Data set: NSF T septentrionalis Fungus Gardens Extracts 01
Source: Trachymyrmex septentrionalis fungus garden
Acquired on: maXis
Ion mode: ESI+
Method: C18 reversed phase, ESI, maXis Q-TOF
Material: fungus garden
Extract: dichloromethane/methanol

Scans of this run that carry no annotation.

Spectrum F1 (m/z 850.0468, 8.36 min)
strong (>30%): 808.000
medium (5-30%): 809.008

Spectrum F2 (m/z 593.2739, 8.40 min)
strong (>30%): 593.277
medium (5-30%): 216.146 262.148 530.350 531.349 533.251 590.365 591.371
weak (<5%): 197.080 211.158 244.133 263.145 280.158 345.163 358.204 401.188 410.343 418.235 470.313 471.341 474.232 532.355 533.296 534.269 536.262 546.112 591.259 591.498

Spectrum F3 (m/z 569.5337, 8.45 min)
strong (>30%): 569.532
medium (5-30%): 187.071 190.089 229.079 245.108 257.095 287.138 295.287 311.273 313.212 317.247 320.187 325.264 330.133 331.213 332.221 349.215 362.309 385.237 390.230 402.242 421.044 537.409 554.355 566.378 566.418 567.430
weak (<5%): 248.088

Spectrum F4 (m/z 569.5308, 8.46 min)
strong (>30%): 569.532
medium (5-30%): 184.077 201.158 215.032 227.071 244.211 245.113 246.229 261.100 277.216 279.133 313.205 317.256 331.227 333.247 355.255 399.186 421.307 443.323 496.398 566.337
weak (<5%): 203.107 291.187 315.191 381.230 480.365 506.449 509.361

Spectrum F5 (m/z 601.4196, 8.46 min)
strong (>30%): 335.236 389.255 409.268 447.290 477.295 521.390 543.376
medium (5-30%): 247.147 250.133 255.127 271.078 278.130 323.143 350.260 472.410 489.375 503.326 503.873 507.346 518.357 526.315 526.605 544.395 545.376 561.350 564.381 586.439 587.392

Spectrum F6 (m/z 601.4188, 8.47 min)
strong (>30%): 195.101 227.141 250.167 262.216 264.117 283.197 342.170 382.931 425.327 430.280 447.289 449.210 504.394 539.354 543.367 563.326 563.390 599.416
medium (5-30%): 254.999 277.167 291.185 301.862 339.145 387.240 427.386 531.233 566.507 598.399

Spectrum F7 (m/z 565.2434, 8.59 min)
strong (>30%): 503.244 565.244
medium (5-30%): 424.225 452.218 477.267 478.274 492.214 504.238 505.238 506.230 521.257 522.266 537.246 538.257
weak (<5%): 228.084 229.067 237.112 255.216 282.138 382.201 395.211 420.859 476.288 493.230 493.278 508.203 523.259 526.271

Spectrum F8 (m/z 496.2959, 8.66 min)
strong (>30%): 496.298
medium (5-30%): 185.126 203.112 215.070 253.039 275.272 285.159 294.891 331.195 331.217 340.272 355.213 363.375 364.198 377.206 401.344 441.822 463.318 477.316 479.309 493.326 494.577

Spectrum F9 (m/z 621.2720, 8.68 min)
strong (>30%): 561.249 562.255 621.270
medium (5-30%): 231.172 273.196 279.130 280.154 299.274 308.166 319.246 351.180 442.168 475.218 482.361 502.239 511.358 533.251 539.202 545.233 563.248 564.266 585.436 590.259 603.254 607.033
weak (<5%): 336.160 430.367 531.295

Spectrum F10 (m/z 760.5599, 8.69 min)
strong (>30%): 184.073
medium (5-30%): 185.075 272.259 273.221 274.224 274.252 275.235 275.253 290.247 292.271 308.260 392.307 436.349 546.479 575.497
weak (<5%): 261.113 281.216 395.346 526.451 562.493 574.311 758.580

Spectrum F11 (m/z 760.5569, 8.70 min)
strong (>30%): 184.072
medium (5-30%): 182.117 220.220 245.234 246.230 257.227 261.224 272.253 274.253 275.234 278.246 290.247 291.234 292.239 294.250 308.255 420.213 436.353 450.364 528.478 547.510 575.506 577.510
weak (<5%): 185.075 197.185 255.204 523.484 758.424

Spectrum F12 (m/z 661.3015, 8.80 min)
strong (>30%): 473.232 515.242 575.265 576.269 661.300
medium (5-30%): 459.216 460.221 461.228 474.237 487.250 488.249 503.248 516.247 547.271 548.282 577.269 601.277 602.278
weak (<5%): 659.425

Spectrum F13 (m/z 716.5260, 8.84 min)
strong (>30%): 575.504 576.508 577.520
medium (5-30%): 184.075 223.186 235.125 246.229 247.242 265.016 267.101 351.063 352.198 387.053 390.239 403.163 437.195 461.190 515.240 515.389 573.505 578.511 599.409 599.494 622.500 657.043 661.386 667.655 716.531

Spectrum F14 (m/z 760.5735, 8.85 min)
strong (>30%): 184.073
medium (5-30%): 166.058 185.084 195.102 257.229 269.200 274.249 275.247 488.449 528.474 575.496 577.518 758.460
weak (<5%): 232.215 245.223 259.242 266.254 272.261 285.144 342.029 347.275 381.244 486.143 498.368 519.000 576.502 661.292 757.059

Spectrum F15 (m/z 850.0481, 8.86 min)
strong (>30%): 808.000
medium (5-30%): 589.521 789.480 809.001
weak (<5%): 361.135 377.208 552.126 675.971 790.478 848.515

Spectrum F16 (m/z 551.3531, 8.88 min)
strong (>30%): 185.081 439.230 551.351
medium (5-30%): 210.131 217.119 225.172 251.119 253.202 264.167 267.084 268.089 297.135 301.210 303.195 327.967 379.206 395.194 440.247 441.224 449.339 480.483 483.334 491.343 501.193 502.242 503.953 546.949 549.448

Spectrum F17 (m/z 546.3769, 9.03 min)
strong (>30%): 434.249 546.378
medium (5-30%): 181.079 183.066 189.182 209.085 217.065 238.159 255.076 269.104 315.177 352.923 360.189 372.133 377.206 378.185 403.394 432.232 489.313 508.173 518.976 528.331 544.360
weak (<5%): 205.048 232.133 265.071 439.787 543.431

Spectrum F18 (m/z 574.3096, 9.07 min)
strong (>30%): 259.170 299.051 347.179 431.149 445.197 446.196 543.274 544.267
medium (5-30%): 203.105 215.093 226.164 235.056 242.991 259.314 260.169 271.222 297.185 297.303 321.136 348.164 361.132 363.236 364.267 369.909 386.314 432.145 488.208 537.378

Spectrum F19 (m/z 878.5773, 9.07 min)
strong (>30%): 415.179 471.237 527.298 563.239 581.237 583.388 731.419
medium (5-30%): 189.131 240.177 245.162 286.996 322.102 401.175 416.176 450.355 488.039 516.467 528.305 529.302 537.514 546.387 564.393 568.179 582.265 619.295 639.421 675.350 843.570

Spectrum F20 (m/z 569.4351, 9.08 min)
strong (>30%): 219.173 251.142 363.268 364.270 569.436
medium (5-30%): 193.102 213.192 219.230 220.177 221.047 237.128 249.129 266.139 273.193 300.120 307.207 308.209 329.179 341.180 355.293 383.232 387.281 397.345 400.164 458.314 513.370 536.439 567.376

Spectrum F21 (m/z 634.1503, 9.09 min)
strong (>30%): 248.129 266.141 293.171 632.406 634.153
medium (5-30%): 219.182 223.097 226.053 249.127 267.002 281.115 285.010 287.012 294.177 299.055 305.159 344.767 356.073 357.068 358.069 359.074 491.270 491.338 523.272 548.242 572.402 588.751 632.294

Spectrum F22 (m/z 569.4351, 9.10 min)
strong (>30%): 363.270 569.434
medium (5-30%): 200.130 210.070 236.120 239.142 245.174 252.145 261.186 269.134 284.150 313.153 346.084 364.268 365.272 373.266 389.278 397.280 435.024 455.252 502.361 514.379 536.418 567.415
weak (<5%): 220.180 234.135 349.213 567.357

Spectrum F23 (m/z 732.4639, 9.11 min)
strong (>30%): 184.072 732.464
medium (5-30%): 306.172 560.327 589.536 613.462 620.340 672.438 673.445
weak (<5%): 183.045 216.102 242.148 277.222 278.220 288.160 322.168 401.136 402.102 448.190 575.505 589.479 590.555 612.423 620.490 650.489 671.492 677.435 685.549

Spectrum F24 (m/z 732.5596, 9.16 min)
strong (>30%): 184.075 280.263 552.497 553.500
medium (5-30%): 191.100 245.223 262.253 268.263 272.261 280.302 281.265 299.280 306.172 316.283 326.261 534.481 535.485 554.519 570.507 591.520 593.275 671.422 672.459 729.516
weak (<5%): 204.088 233.114 443.345 449.154

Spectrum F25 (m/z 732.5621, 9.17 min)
strong (>30%): 184.074 552.500 553.505
medium (5-30%): 185.075 245.228 262.251 263.236 268.264 272.257 273.263 280.264 281.263 298.272 304.155 306.169 307.173 314.267 516.471 534.483 535.485 554.507 570.512 589.552 591.532 592.541 599.428 672.441 728.991

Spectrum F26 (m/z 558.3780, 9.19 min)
strong (>30%): 197.082 236.130 254.137 446.249 500.375 558.375
medium (5-30%): 179.075 191.113 197.126 208.132 209.176 216.104 221.083 237.134 255.140 274.109 276.126 316.108 334.125 386.231 387.234 388.246 404.237 447.256 448.253 448.277 501.368 540.435

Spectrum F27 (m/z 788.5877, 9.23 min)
strong (>30%): 184.074 257.226 273.221 274.253 275.236 290.247 292.263 300.289 308.258 556.504 590.512
medium (5-30%): 229.195 245.225 261.217 274.231 278.245 282.279 291.253 301.292 309.265 364.318 378.337 464.373 532.504 557.514 572.507 574.521 608.521

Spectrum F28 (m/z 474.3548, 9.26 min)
strong (>30%): 362.231 474.353
medium (5-30%): 250.105 363.236
weak (<5%): 168.034 186.134 206.123 212.114 213.178 219.046 231.100 255.000 282.143 457.465 472.795

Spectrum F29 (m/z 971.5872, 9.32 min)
strong (>30%): 259.168 938.591 939.590 971.588
medium (5-30%): 203.107 260.171 280.256 369.208 519.405 549.497 666.420 677.376 694.369 695.372 703.401 704.412 733.428 734.429 735.452 735.492 766.428 829.494 859.442 869.521 897.513 898.517 927.590 940.594

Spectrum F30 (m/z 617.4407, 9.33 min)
strong (>30%): 177.053
medium (5-30%): 177.112 198.223 204.134 209.129 213.165 233.173 239.154 256.232 300.292 313.178 364.970 365.327 378.866 438.358 447.210 507.273 615.430
weak (<5%): 191.143 195.065 225.074 269.209 282.147 419.237 439.375 450.350 486.367 540.542
